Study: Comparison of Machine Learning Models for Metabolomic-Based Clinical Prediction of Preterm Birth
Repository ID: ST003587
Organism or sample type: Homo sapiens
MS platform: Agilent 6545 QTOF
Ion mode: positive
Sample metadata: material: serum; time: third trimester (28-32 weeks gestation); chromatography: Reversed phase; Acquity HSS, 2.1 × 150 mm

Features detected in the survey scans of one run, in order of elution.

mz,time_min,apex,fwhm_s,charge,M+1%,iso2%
279.192,8.37,1.1e3,5,-,-,-
681.436,8.37,9.3e2,14,1,35,-
281.172,8.37,1.1e3,7,-,-,-
327.193,8.37,7.0e2,4,-,-,-
255.156,8.38,2.8e3,3,-,-,-
498.307,8.38,1.3e3,11,-,-,-
195.582,8.38,6.1e2,4,-,-,-
341.120,8.38,1.5e3,4,-,-,-
476.294,8.38,1.1e3,11,2,55,-
204.090,8.38,1.0e3,4,-,-,-
351.214,8.38,1.0e3,5,-,-,-
333.166,8.39,4.6e3,4,1,15,-
251.162,8.39,1.2e3,4,-,-,-
472.301,8.40,1.3e3,4,1,30,-
450.319,8.40,1.1e3,4,1,30,-
593.385,8.41,2.2e3,12,1,30,-
294.608,8.41,8.3e2,4,2,38,-
531.218,8.41,4.9e3,3,1,21,-
275.161,8.41,2.0e3,14,-,-,-
93.989,8.41,9.7e2,5,-,-,-
181.038,8.41,9.3e2,4,-,-,-
307.048,8.42,3.8e3,4,1,10,-
242.069,8.42,2.2e3,3,2,27,-
463.230,8.42,1.6e3,3,1,28,-
137.523,8.42,1.5e3,4,-,-,-
172.052,8.42,1.3e3,4,2,24,-
114.502,8.42,1.3e3,4,-,-,-
324.037,8.42,1.2e3,4,-,-,-
269.171,8.42,2.9e3,4,1,13,-
340.023,8.42,6.7e2,4,-,-,-
121.028,8.43,8.5e2,4,-,-,-
407.202,8.43,1.4e3,10,1,20,-
174.560,8.43,6.1e2,5,-,-,-
549.359,8.45,3.2e3,11,1,23,-
251.127,8.45,1.5e3,4,-,-,-
454.281,8.45,8.9e2,10,-,-,-
209.117,8.45,8.5e2,4,-,-,-
349.161,8.46,1.1e3,5,-,-,-
505.333,8.48,4.8e3,11,-,-,-
432.268,8.48,7.7e2,11,-,-,-
313.176,8.48,7.4e2,7,-,-,-
439.229,8.48,3.6e3,4,1,16,-
506.336,8.49,1.0e3,10,-,-,-
337.161,8.51,1.2e3,4,1,23,-
462.310,8.51,1.2e3,11,-,-,-
319.150,8.51,8.6e2,4,-,-,-
411.197,8.51,6.4e2,6,-,-,-
171.138,8.52,7.9e2,3,-,-,-
153.127,8.52,6.9e2,4,-,-,-
343.187,8.52,6.9e2,43,-,-,-
363.177,8.53,4.8e3,3,1,18,-
120.080,8.53,6.6e2,2,-,-,-
209.153,8.54,4.0e3,4,1,11,-
231.135,8.54,1.8e3,4,1,21,-
332.315,8.54,1.2e3,4,-,-,-
425.184,8.54,1.2e3,4,-,-,-
445.198,8.54,1.0e3,10,-,-,-
326.194,8.54,1.0e3,3,-,-,-
295.187,8.54,8.2e2,7,-,-,-
325.175,8.54,6.7e2,4,-,-,-
213.096,8.54,4.0e3,4,2,22,-
121.088,8.54,3.4e3,4,-,-,-
122.096,8.54,2.8e3,4,-,-,-
233.609,8.54,2.3e3,4,-,-,-
404.262,8.54,1.1e3,3,1,33,-
431.200,8.54,8.9e2,5,-,-,-
483.254,8.54,8.5e2,6,-,-,-
106.065,8.54,6.0e2,3,-,-,-
317.171,8.55,1.0e3,7,-,-,-
306.204,8.55,9.8e2,3,-,-,-
305.208,8.55,6.6e2,15,-,-,-
297.177,8.56,1.6e3,4,-,-,-
303.155,8.56,1.0e3,4,-,-,-
349.197,8.56,6.6e2,15,-,-,-
269.208,8.58,8.0e2,4,-,-,-
186.185,8.58,2.2e3,3,-,-,-
415.210,8.59,2.5e3,4,1,30,-
321.166,8.59,2.1e3,4,1,17,-
432.236,8.59,8.5e2,4,-,-,-
460.267,8.60,1.5e3,4,1,44,-
335.181,8.60,1.3e3,13,-,-,-
453.167,8.60,9.4e2,4,-,-,-
315.155,8.60,8.5e2,5,-,-,-
323.145,8.61,2.3e3,4,1,15,-
491.299,8.61,7.6e2,12,-,-,-
207.135,8.62,1.1e3,4,-,-,-
185.154,8.62,6.1e2,4,-,-,-
286.143,8.62,1.2e3,4,-,-,-
308.125,8.63,1.7e3,3,1,23,-
355.148,8.63,7.0e2,4,-,-,-
195.583,8.63,1.7e3,4,-,-,-
305.171,8.63,1.3e3,8,-,-,-
307.187,8.63,8.9e2,5,-,-,-
615.380,8.64,7.4e2,12,-,-,-
391.208,8.65,4.7e3,6,1,22,7
329.003,8.65,1.0e3,6,-,-,-
251.163,8.65,3.2e3,4,1,19,-
252.122,8.65,1.8e3,4,1,16,-
119.086,8.65,7.9e2,4,-,-,-
350.986,8.66,3.3e3,5,-,-,-
